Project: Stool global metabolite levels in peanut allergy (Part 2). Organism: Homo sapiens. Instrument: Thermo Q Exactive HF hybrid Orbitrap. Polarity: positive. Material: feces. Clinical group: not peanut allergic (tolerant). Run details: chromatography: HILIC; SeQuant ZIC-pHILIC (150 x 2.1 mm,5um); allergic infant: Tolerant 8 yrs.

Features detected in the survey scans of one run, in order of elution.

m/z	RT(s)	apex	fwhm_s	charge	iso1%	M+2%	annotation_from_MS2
118.109	552	1.4e6	11	1	17	-
274.093	552	9.7e5	17	1	21	-	C11H16NO7+
218.103	553	2.0e6	14	1	11	-
260.196	553	1.6e6	21	1	19	-
133.061	553	1.3e6	9	-	-	-
274.091	553	1.2e6	15	1	17	-	C11H16NO7+
212.095	555	2.5e6	17	1	9	-
184.061	555	2.4e6	12	1	6	-
260.198	555	2.0e6	20	1	15	-
118.110	555	1.9e6	6	-	-	-
200.092	555	1.2e6	18	1	11	-	C9H14NO4+
224.054	555	9.3e5	17	1	7	-
134.081	556	9.3e6	10	1	4	-
116.048	556	3.2e6	6	-	-	-
116.093	556	2.0e6	8	-	-	-
116.093	557	1.6e6	6	-	-	-
261.144	559	4.2e6	18	1	8	-	C11H21N2O5+
116.049	560	4.4e6	7	-	-	-
116.082	560	1.4e6	16	-	-	-
116.085	560	9.8e5	16	-	-	-
116.058	560	9.4e5	17	-	-	-
116.094	562	6.0e6	7	1	7	-
148.097	562	2.0e6	18	-	-	-
146.150	563	1.0e6	8	-	-	-
116.369	563	9.8e5	12	-	-	-
231.134	565	1.3e7	11	1	4	-	C10H19N2O4+
116.071	566	1.2e9	20	1	7	-
146.118	566	2.2e8	17	1	6	-
122.085	566	3.3e7	20	-	-	-
70.066	566	2.1e7	20	1	3	-
117.068	566	2.8e6	16	-	-	-
115.774	566	1.3e6	9	-	-	-
116.048	570	5.8e6	7	-	-	-
116.093	570	4.7e6	10	-	-	-
189.124	573	6.0e6	17	1	5	-
116.094	573	2.1e6	20	-	-	-
234.146	573	1.4e6	13	-	-	-	C9H20N3O4+
170.093	573	1.2e6	16	-	-	-
158.093	573	1.0e6	14	-	-	-
182.081	576	1.7e8	18	1	9	-
136.076	577	7.8e6	15	1	5	-	C8H10NO+
225.086	577	1.2e6	14	1	13	-
165.055	579	8.8e6	15	-	-	-
272.113	579	2.7e6	15	1	11	-	C12H18NO6+
192.109	579	2.1e6	12	-	-	-
178.108	579	2.0e6	15	-	-	-	C7H16NO4+
225.088	579	1.6e6	12	1	10	-
123.044	579	1.6e6	17	1	7	-
104.071	581	8.8e6	14	-	-	-
160.097	581	2.6e6	23	-	-	-
192.109	581	2.2e6	11	-	-	-
255.134	581	2.0e6	15	1	8	-	C12H19N2O4+
217.155	581	1.5e6	15	1	8	-
247.128	581	1.2e6	15	1	7	-
242.103	581	1.1e6	11	1	13	-	C11H16NO5+
72.082	581	1.0e6	16	-	-	-
164.092	582	1.1e7	12	1	3	-
215.103	582	1.3e6	13	1	6	-
247.165	585	1.8e6	13	1	9	-	C11H23N2O4+
247.166	587	1.6e6	14	1	10	-	C11H23N2O4+
247.130	587	1.3e6	14	1	7	-
204.087	588	6.0e6	14	-	-	-
161.092	588	3.1e6	12	-	-	-
173.092	588	3.1e6	22	-	-	-	C7H12N2O3 [M+H]+
222.097	588	2.7e6	19	-	-	-	C8H16NO6+
146.082	588	2.6e6	18	1	4	-
134.082	588	2.0e6	13	-	-	-
245.114	588	1.1e6	14	1	10	-	C10H17N2O5+
245.112	591	9.6e5	16	1	12	-	C10H17N2O5+
148.097	592	1.6e6	16	1	6	-
162.112	594	4.2e6	15	1	7	-	C7H16NO3+
148.043	595	6.9e6	15	1	4	3
176.128	595	6.0e6	15	1	4	-
160.098	595	2.5e6	15	1	14	-
162.140	595	1.2e6	16	1	17	-
210.080	595	1.1e6	10	1	6	-
160.171	597	2.2e6	9	1	12	-
159.114	597	1.0e6	12	-	-	-
284.170	597	1.0e6	17	1	13	-
260.114	597	9.6e5	17	1	17	-
160.097	598	2.4e6	12	1	12	-
220.118	598	1.2e6	21	-	-	-
160.133	600	6.0e8	16	1	10	-	C8H18NO2+
146.118	600	1.9e8	16	1	7	-
233.113	600	5.4e7	16	1	4	-
162.076	600	1.1e7	14	1	4	-
144.102	600	3.0e6	25	-	-	-
161.131	600	1.0e6	19	1	11	29
166.053	601	1.3e8	15	1	4	4
175.108	601	1.7e7	25	-	-	-
188.035	601	2.4e6	14	-	-	-
231.146	601	1.4e6	14	1	13	-
190.108	603	1.0e7	15	1	3	-
260.123	604	1.9e6	18	1	12	12
149.027	604	1.4e6	13	-	-	-	C5H9O3S+
174.076	606	2.8e6	15	1	6	-
172.067	606	1.8e6	13	-	-	-
274.187	607	3.6e6	13	1	6	-
192.087	607	1.3e6	19	-	-	-
206.139	609	4.1e6	12	1	3	-
246.109	610	1.2e7	13	1	3	-	C9H16N3O5+
342.138	610	1.3e6	19	1	11	-
104.071	613	3.5e7	16	1	2	-
204.087	614	2.0e7	15	-	-	-
192.123	614	2.9e6	15	-	-	-
206.103	614	2.3e6	12	1	4	-
218.103	614	9.2e5	30	-	-	-
130.050	616	1.0e6	11	-	-	-
140.034	618	2.1e7	23	1	3	-
203.139	618	1.6e7	16	-	-	-
246.182	618	5.9e6	16	1	3	-
342.140	620	1.3e6	36	-	-	-
168.077	621	1.8e6	12	1	3	-
212.095	622	1.1e7	92	-	-	-	C7H18NO4S+
276.119	622	8.7e6	20	1	3	-
118.087	623	1.5e7	20	1	2	-
156.587	623	2.6e6	13	-	-	-
247.129	625	1.7e7	19	1	4	-
164.092	625	2.1e6	17	1	3	-
189.124	626	4.7e6	12	1	3	-
148.061	626	2.5e6	12	1	2	-
176.092	629	4.5e7	18	1	6	-
204.098	629	2.3e6	19	-	-	-
160.097	632	4.4e6	22	1	3	-
260.125	632	2.3e6	15	1	4	-
228.108	632	1.2e6	16	-	-	-
134.081	633	3.1e6	32	1	2	-
90.056	633	2.0e6	13	-	-	-
176.128	633	1.2e6	12	1	6	-
148.097	637	6.0e6	15	1	3	-
260.161	638	1.2e7	15	1	3	1
239.140	638	2.3e6	12	1	6	-
233.064	638	1.1e6	20	-	-	-
205.119	640	4.2e6	12	1	4	-
220.130	640	9.1e5	9	-	-	-	C8H18N3O4+
235.181	642	1.4e6	31	1	9	-	C14H23N2O+
240.087	644	7.7e7	15	1	12	-
272.124	644	6.9e6	12	1	3	1	C11H18N3O5+
146.081	644	5.5e6	17	1	2	-
224.113	644	2.3e6	12	1	4	2	C8H18NO6+
273.108	649	2.5e6	15	1	5	-	C11H17N2O6+
120.042	650	9.4e5	4	1	9	-
202.071	652	1.3e6	15	-	-	-
246.181	652	1.1e6	14	-	-	-	C11H24N3O3+
120.066	655	2.6e8	15	1	5	-
102.055	655	2.4e7	15	1	1	-
204.087	655	7.2e6	13	1	4	-
74.061	655	6.8e6	15	1	2	-
125.076	655	6.0e6	13	-	-	-
160.133	655	2.4e6	6	-	-	-
120.089	657	1.3e6	12	1	5	-
178.059	658	1.2e6	15	-	-	-
156.077	660	1.3e8	17	1	6	-
165.088	660	1.8e7	14	-	-	-
110.072	660	7.8e6	16	1	2	-
132.066	660	7.6e6	11	1	2	-
226.071	660	6.7e6	10	1	4	-	C10H12NO5+
190.119	661	1.5e6	12	-	-	-
191.078	663	1.1e6	10	-	-	-	C5H11N4O4+
307.149	664	2.2e6	20	1	8	-
90.040	665	1.1e6	5	-	-	-
90.056	668	2.7e8	8	-	-	-
273.108	668	1.2e6	19	1	11	-	C11H17N2O6+
129.066	669	1.2e6	7	-	-	-
91.059	672	1.3e7	13	1	1	-
92.060	672	1.5e6	15	-	-	-
80.050	674	3.9e6	7	-	-	-
94.063	674	1.8e6	17	-	-	-
129.066	674	1.8e6	10	1	4	-
90.071	674	1.7e6	10	1	5	-
273.109	674	1.0e6	11	-	-	-	C11H17N2O6+
90.071	677	1.7e6	15	-	-	-
90.040	678	1.2e6	14	1	4	-
217.130	679	1.3e7	13	1	2	-
148.043	679	2.2e6	13	-	-	-
239.139	681	4.1e6	13	1	5	-	C12H19N2O3+
279.118	682	1.6e6	11	1	7	-
279.119	684	2.0e6	10	1	6	-
212.054	684	1.9e6	11	-	-	-
190.071	685	5.9e7	14	1	6	-
172.061	685	2.4e6	13	1	5	-
302.135	686	2.6e6	14	1	7	-	C12H20N3O6+
206.103	689	3.4e6	12	1	3	-
147.077	690	9.9e7	16	1	5	-
148.097	690	3.2e6	11	1	6	-
302.134	690	2.3e6	23	1	12	-	C12H20N3O6+
169.059	690	9.2e5	12	-	-	-
189.123	692	8.8e7	16	1	8	-
226.071	692	1.5e7	11	1	3	-
146.093	692	7.7e6	12	-	-	-
132.102	692	3.2e6	30	1	3	-
160.108	692	1.8e6	12	-	-	-
235.180	692	9.4e5	89	-	-	-	C14H23N2O+
225.123	693	7.1e7	15	1	9	-
202.071	698	9.5e5	15	1	9	-
175.071	700	1.3e8	15	1	6	-
190.119	700	1.8e6	14	1	7	-
276.119	701	4.2e6	14	1	8	-	C10H18N3O6+
134.082	701	1.2e6	37	-	-	-
171.077	701	9.8e5	14	1	6	-
